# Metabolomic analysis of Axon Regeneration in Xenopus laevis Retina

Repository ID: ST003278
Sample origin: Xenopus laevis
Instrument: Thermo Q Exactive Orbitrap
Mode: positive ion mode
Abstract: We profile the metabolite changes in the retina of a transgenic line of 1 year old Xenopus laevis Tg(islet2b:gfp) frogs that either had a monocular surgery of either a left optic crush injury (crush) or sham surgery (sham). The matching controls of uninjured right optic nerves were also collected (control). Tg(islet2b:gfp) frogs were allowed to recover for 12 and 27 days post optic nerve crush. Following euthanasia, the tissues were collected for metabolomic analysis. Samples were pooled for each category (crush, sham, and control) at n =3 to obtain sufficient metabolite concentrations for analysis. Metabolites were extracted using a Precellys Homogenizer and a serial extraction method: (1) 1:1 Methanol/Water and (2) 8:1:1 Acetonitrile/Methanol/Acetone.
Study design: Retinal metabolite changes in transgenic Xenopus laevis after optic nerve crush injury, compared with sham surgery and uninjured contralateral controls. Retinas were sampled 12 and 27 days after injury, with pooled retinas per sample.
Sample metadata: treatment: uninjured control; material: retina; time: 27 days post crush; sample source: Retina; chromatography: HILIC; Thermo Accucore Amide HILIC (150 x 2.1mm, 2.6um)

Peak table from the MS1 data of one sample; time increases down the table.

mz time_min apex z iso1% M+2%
556.4402 1.55 1.8e5 - - -
177.0656 1.55 1.8e5 - - -
574.9095 1.55 1.7e5 - - -
537.3384 1.55 1.7e5 1 30 -
675.3256 1.55 1.7e5 - - -
396.3309 1.55 1.7e5 - - -
380.3360 1.55 1.7e5 - - -
449.2862 1.55 1.6e5 1 42 -
366.3203 1.55 1.6e5 - - -
366.2912 1.55 1.6e5 - - -
352.1814 1.55 1.6e5 - - -
371.0913 1.55 1.6e5 - - -
155.1443 1.55 1.6e5 - - -
325.1175 1.55 1.6e5 - - -
160.1330 1.55 1.6e5 - - -
268.2110 1.55 1.6e5 - - -
452.3206 1.55 1.5e5 - - -
685.3910 1.55 1.5e5 - - -
581.3647 1.55 1.5e5 - - -
331.2083 1.55 1.4e5 - - -
203.1751 1.55 1.4e5 - - -
258.2785 1.55 1.4e5 - - -
127.1230 1.55 1.4e5 - - -
91.0545 1.55 1.4e5 - - -
81.9884 1.55 1.4e5 - - -
453.1663 1.55 1.4e5 - - -
342.3359 1.55 1.3e5 - - -
368.4242 1.55 1.3e5 - - -
285.3272 1.55 1.3e5 - - -
429.3176 1.55 1.3e5 - - -
251.1848 1.55 1.3e5 - - -
327.0723 1.55 1.3e5 - - -
742.4478 1.55 1.3e5 1 39 -
164.0398 1.55 1.3e5 - - -
208.1175 1.55 1.2e5 - - -
445.3123 1.55 1.2e5 - - -
371.2760 1.55 1.2e5 - - -
270.3148 1.55 1.2e5 - - -
374.3407 1.55 1.2e5 - - -
158.1537 1.55 1.2e5 - - -
719.3516 1.55 1.2e5 - - -
352.3049 1.55 1.2e5 - - -
97.0764 1.55 1.1e5 - - -
88.1124 1.67 1.6e6 - - -
212.1490 1.67 1.1e6 1 8 -
79.9903 1.67 9.3e5 - - -
440.4089 1.67 8.9e5 1 29 -
87.0921 1.67 7.4e5 - - -
393.2852 1.67 6.3e5 1 24 -
460.2682 1.67 6.2e5 1 27 -
483.1645 1.67 6.2e5 1 30 -
429.3720 1.67 4.2e5 1 39 -
444.3309 1.67 4.0e5 1 28 -
430.2428 1.67 3.6e5 1 26 90
478.2920 1.67 3.4e5 1 29 39
69.0453 1.67 3.1e5 - - -
268.2112 1.67 3.0e5 - - -
482.4042 1.67 2.8e5 1 26 -
299.1209 1.67 2.4e5 - - -
410.3469 1.67 2.4e5 - - -
454.3730 1.67 2.4e5 - - -
468.3887 1.67 2.3e5 - - -
394.3520 1.67 2.1e5 - - -
440.3572 1.67 2.1e5 - - -
449.2866 1.67 2.1e5 - - -
132.0031 1.67 2.0e5 - - -
542.4253 1.67 2.0e5 - - -
424.3625 1.67 2.0e5 1 37 -
342.1010 1.67 2.0e5 - - -
374.3410 1.67 1.9e5 - - -
328.1107 1.67 1.8e5 - - -
399.2499 1.67 1.7e5 - - -
314.2166 1.67 1.7e5 - - -
396.3313 1.67 1.6e5 - - -
380.3362 1.67 1.6e5 - - -
434.2658 1.67 1.6e5 - - -
400.3049 1.67 1.6e5 - - -
115.1230 1.67 1.6e5 - - -
368.1421 1.67 1.6e5 - - -
443.3336 1.67 1.6e5 - - -
416.2270 1.67 1.5e5 - - -
452.3209 1.67 1.4e5 - - -
516.3009 1.67 1.4e5 - - -
327.1333 1.67 1.4e5 - - -
334.2865 1.67 1.4e5 - - -
366.3207 1.67 1.3e5 - - -
453.1667 1.67 1.3e5 - - -
121.0162 1.67 1.2e5 - - -
429.3180 1.67 1.2e5 - - -
352.3048 1.67 1.2e5 - - -
125.1074 1.69 1.6e6 1 7 -
123.0792 1.69 1.6e6 1 6 -
233.2010 1.69 1.6e6 1 15 -
87.1003 1.69 1.3e6 - - -
353.1447 1.69 1.3e6 1 24 -
100.1125 1.69 1.3e6 - - -
476.3055 1.69 1.2e6 1 26 -
349.1827 1.69 1.2e6 1 12 -
228.2684 1.69 1.2e6 1 13 -
141.1385 1.69 9.3e5 1 7 -
321.1305 1.69 8.6e5 1 14 -
132.1019 1.69 8.5e5 - - -
365.1567 1.69 8.5e5 1 13 -
139.1229 1.69 8.4e5 - - -
346.3098 1.69 8.4e5 1 21 -
240.1801 1.69 8.1e5 - - -
118.1228 1.69 7.8e5 - - -
118.0864 1.69 7.8e5 - - -
277.1046 1.69 7.7e5 - - -
576.4095 1.69 7.6e5 1 33 -
328.2324 1.69 7.6e5 1 16 -
277.1137 1.69 7.6e5 1 16 -
102.1281 1.69 7.5e5 - - -
532.3833 1.69 7.3e5 1 32 -
103.0951 1.69 6.7e5 - - -
90.9772 1.69 6.5e5 - - -
610.3705 1.69 6.4e5 1 30 28
352.1817 1.69 6.4e5 1 24 -
393.2087 1.69 6.4e5 - - -
314.3048 1.69 6.1e5 1 19 -
566.3445 1.69 6.1e5 1 32 29
620.4356 1.69 6.0e5 1 35 -
144.9820 1.69 6.0e5 - - -
283.1748 1.69 6.0e5 - - -
251.1850 1.69 6.0e5 - - -
326.3776 1.69 5.9e5 1 28 -
318.2787 1.69 5.8e5 1 22 -
409.1827 1.69 5.8e5 1 20 -
116.1072 1.69 5.7e5 - - -
111.0919 1.69 5.7e5 - - -
313.3207 1.69 5.5e5 1 15 -
488.3571 1.69 5.4e5 1 37 -
179.0636 1.69 5.3e5 - - -
270.2788 1.69 5.3e5 - - -
654.3967 1.69 5.1e5 1 35 31
421.3165 1.69 5.1e5 1 19 -
271.2740 1.69 4.9e5 1 14 -
173.1072 1.69 4.9e5 - - -
153.1385 1.69 4.9e5 - - -
453.2087 1.69 4.8e5 1 21 -
522.3183 1.69 4.8e5 1 32 32
196.2058 1.69 4.7e5 - - -
182.1902 1.69 4.5e5 - - -
664.4618 1.69 4.3e5 1 34 -
296.2942 1.69 4.3e5 - - -
312.2891 1.69 4.3e5 1 20 -
242.2838 1.69 4.3e5 - - -
337.1457 1.69 4.1e5 - - -
698.4227 1.69 4.1e5 1 36 26
114.1279 1.69 4.0e5 - - -
301.0749 1.69 4.0e5 - - -
273.1669 1.69 4.0e5 - - -
285.2897 1.69 3.9e5 - - -
437.2349 1.69 3.9e5 1 21 -
160.1331 1.69 3.8e5 - - -
258.2788 1.69 3.7e5 - - -
348.3254 1.69 3.7e5 1 20 -
208.1176 1.69 3.7e5 - - -
220.0900 1.69 3.7e5 - - -
299.3053 1.69 3.7e5 - - -
130.1590 1.69 3.6e5 - - -
597.3390 1.69 3.6e5 1 35 -
114.1109 1.69 3.6e5 - - -
97.0764 1.69 3.5e5 - - -
372.2585 1.69 3.4e5 - - -
493.3128 1.69 3.4e5 - - -
102.0553 1.69 3.3e5 - - -
631.3000 1.69 3.2e5 - - -
233.0783 1.69 3.2e5 - - -
587.2738 1.69 3.2e5 1 32 26
526.4304 1.69 3.2e5 1 26 -
553.3129 1.69 3.2e5 1 26 -
203.1753 1.69 3.1e5 - - -
497.2349 1.69 3.1e5 1 23 -
119.1181 1.69 3.1e5 - - -
438.3781 1.69 3.0e5 1 36 -
371.0916 1.69 2.9e5 1 26 -
270.3151 1.69 2.9e5 - - -
146.9802 1.69 2.8e5 - - -
366.2915 1.69 2.8e5 1 26 29
708.4878 1.69 2.8e5 1 40 -
641.3651 1.69 2.8e5 1 35 -
331.2085 1.69 2.8e5 - - -
368.4245 1.69 2.7e5 - - -
219.0948 1.69 2.6e5 - - -
481.2610 1.69 2.5e5 - - -
468.4403 1.69 2.5e5 1 43 -
742.4491 1.69 2.5e5 - - -
675.3262 1.69 2.5e5 1 31 33
342.3362 1.69 2.4e5 - - -
338.2602 1.69 2.3e5 - - -
148.0967 1.69 2.3e5 - - -
127.1230 1.69 2.3e5 - - -
537.3389 1.69 2.3e5 1 35 -
155.1444 1.69 2.3e5 - - -
509.2868 1.69 2.2e5 - - -
277.0774 1.69 2.2e5 - - -
498.3990 1.69 2.2e5 - - -
685.3914 1.69 2.1e5 - - -
158.1539 1.69 2.1e5 - - -
